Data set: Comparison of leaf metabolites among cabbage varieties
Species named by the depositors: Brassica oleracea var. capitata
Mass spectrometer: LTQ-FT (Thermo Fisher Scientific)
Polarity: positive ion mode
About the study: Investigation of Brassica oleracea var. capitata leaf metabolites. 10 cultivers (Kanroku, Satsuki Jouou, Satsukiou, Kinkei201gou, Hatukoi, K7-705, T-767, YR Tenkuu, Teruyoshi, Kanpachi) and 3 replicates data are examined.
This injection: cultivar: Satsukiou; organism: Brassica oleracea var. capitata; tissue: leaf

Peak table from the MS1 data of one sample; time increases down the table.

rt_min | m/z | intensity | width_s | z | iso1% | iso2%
45.24 | 702.473 | 8.0e3 | 29 | - | - | -
45.28 | 376.021 | 1.4e4 | 23 | - | - | -
45.28 | 378.018 | 1.4e4 | 21 | - | - | -
45.32 | 811.920 | 2.3e4 | 154 | - | - | -
45.32 | 1101.634 | 1.2e4 | 19 | - | - | -
45.32 | 709.464 | 1.1e4 | 15 | - | - | -
45.32 | 1142.658 | 1.1e4 | 111 | - | - | -
45.32 | 710.471 | 9.6e3 | 46 | - | - | -
45.32 | 1102.768 | 5.2e3 | 21 | - | - | -
45.35 | 745.502 | 1.4e4 | 21 | - | - | -
45.35 | 1319.766 | 1.2e4 | 27 | - | - | -
45.35 | 1294.761 | 9.6e3 | 21 | - | - | -
45.35 | 1021.765 | 8.2e3 | 8 | - | - | -
45.35 | 540.602 | 7.4e3 | 19 | - | - | -
45.35 | 1118.794 | 6.9e3 | 58 | - | - | -
45.38 | 716.535 | 1.4e4 | 50 | - | - | -
45.38 | 1123.534 | 1.0e4 | 29 | - | - | -
45.38 | 810.957 | 9.1e3 | 13 | - | - | -
45.38 | 709.421 | 6.4e3 | 17 | - | - | -
45.42 | 598.491 | 1.5e4 | 48 | - | - | -
45.45 | 1316.743 | 1.3e4 | 17 | - | - | -
45.45 | 1102.619 | 1.2e4 | 63 | - | - | -
45.45 | 716.553 | 1.1e4 | 25 | - | - | -
45.45 | 686.454 | 8.9e3 | 46 | - | - | -
45.45 | 707.449 | 8.8e3 | 15 | - | - | -
45.49 | 380.027 | 2.3e4 | 15 | - | - | -
45.49 | 1104.706 | 1.5e4 | 92 | - | - | -
45.49 | 712.488 | 1.3e4 | 21 | - | - | -
45.49 | 834.504 | 1.2e4 | 44 | - | - | -
45.52 | 382.029 | 2.8e4 | 8 | - | - | -
45.52 | 378.018 | 1.8e4 | 11 | - | - | -
45.52 | 784.585 | 1.8e4 | 44 | - | - | -
45.52 | 376.021 | 1.7e4 | 13 | - | - | -
45.52 | 1293.754 | 1.5e4 | 69 | - | - | -
45.52 | 810.939 | 1.1e4 | 78 | - | - | -
45.52 | 378.048 | 9.1e3 | 99 | - | - | -
45.52 | 824.544 | 8.8e3 | 23 | - | - | -
45.56 | 828.510 | 2.9e4 | 8 | - | - | -
45.56 | 551.853 | 2.1e4 | 69 | - | - | -
45.56 | 685.467 | 1.8e4 | 50 | - | - | -
45.56 | 997.766 | 1.2e4 | 50 | - | - | -
45.60 | 812.515 | 1.5e4 | 17 | - | - | -
45.60 | 377.048 | 1.2e4 | 46 | - | - | -
45.60 | 540.927 | 9.7e3 | 94 | - | - | -
45.60 | 724.458 | 9.1e3 | 90 | - | - | -
45.60 | 1139.694 | 7.7e3 | 10 | - | - | -
45.60 | 1140.580 | 7.3e3 | 15 | - | - | -
45.60 | 1218.817 | 6.3e3 | 25 | - | - | -
45.63 | 309.997 | 2.3e4 | 33 | - | - | -
45.63 | 711.463 | 1.0e4 | 63 | - | - | -
45.63 | 612.290 | 9.1e3 | 53 | - | - | -
45.63 | 850.496 | 7.6e3 | 21 | - | - | -
45.66 | 1125.612 | 1.2e4 | 46 | - | - | -
45.70 | 1315.740 | 1.4e4 | 21 | - | - | -
45.70 | 641.270 | 1.1e4 | 76 | - | - | -
45.70 | 376.021 | 1.1e4 | 19 | - | - | -
45.73 | 382.029 | 3.2e4 | 19 | - | - | -
45.73 | 1139.575 | 1.1e4 | 84 | - | - | -
45.73 | 726.442 | 8.4e3 | 21 | - | - | -
45.77 | 379.045 | 9.6e3 | 21 | - | - | -
45.80 | 802.559 | 1.5e4 | 29 | - | - | -
45.80 | 235.165 | 9.1e3 | 25 | - | - | -
45.80 | 540.592 | 8.2e3 | 29 | - | - | -
45.84 | 327.271 | 2.2e4 | 57 | - | - | -
45.84 | 380.039 | 2.1e4 | 12 | - | - | -
45.84 | 610.296 | 1.5e4 | 23 | - | - | -
45.84 | 726.470 | 1.1e4 | 19 | 1 | 53 | -
45.87 | 266.232 | 2.3e4 | 23 | - | - | -
45.87 | 836.537 | 1.0e4 | 15 | - | - | -
45.87 | 382.037 | 6.2e3 | 33 | - | - | -
45.87 | 1124.536 | 5.9e3 | 19 | - | - | -
45.91 | 1132.740 | 4.4e4 | 524 | - | - | -
45.91 | 1101.633 | 1.5e4 | 25 | - | - | -
45.91 | 696.468 | 1.0e4 | 21 | - | - | -
45.91 | 852.562 | 6.6e3 | 10 | - | - | -
45.94 | 377.046 | 1.1e4 | 8 | - | - | -
45.94 | 345.282 | 1.1e4 | 17 | - | - | -
45.94 | 223.500 | 1.0e4 | 25 | - | - | -
45.94 | 311.994 | 9.8e3 | 55 | - | - | -
45.94 | 342.732 | 7.2e3 | 19 | - | - | -
45.98 | 308.000 | 3.5e4 | 34 | - | - | -
45.98 | 610.306 | 8.9e3 | 50 | - | - | -
46.01 | 382.029 | 3.2e4 | 11 | - | - | -
46.01 | 551.853 | 2.0e4 | 27 | - | - | -
46.01 | 708.438 | 6.0e3 | 25 | - | - | -
46.05 | 1118.764 | 1.5e4 | 142 | - | - | -
46.05 | 599.503 | 1.3e4 | 17 | - | - | -
46.05 | 1125.602 | 7.5e3 | 15 | - | - | -
46.08 | 480.157 | 1.4e4 | 19 | - | - | -
46.08 | 1315.738 | 6.8e3 | 8 | - | - | -
46.12 | 1019.750 | 1.1e4 | 23 | - | - | -
46.15 | 381.035 | 4.1e4 | 61 | 1 | 15 | -
46.15 | 382.029 | 2.6e4 | 8 | - | - | -
46.15 | 740.523 | 2.5e4 | 126 | - | - | -
46.15 | 1100.714 | 9.5e3 | 13 | - | - | -
46.15 | 497.111 | 9.2e3 | 36 | - | - | -
46.15 | 519.139 | 6.5e3 | 19 | - | - | -
46.19 | 338.341 | 1.4e4 | 25 | - | - | -
46.19 | 997.766 | 1.1e4 | 15 | - | - | -
46.19 | 540.622 | 9.2e3 | 36 | - | - | -
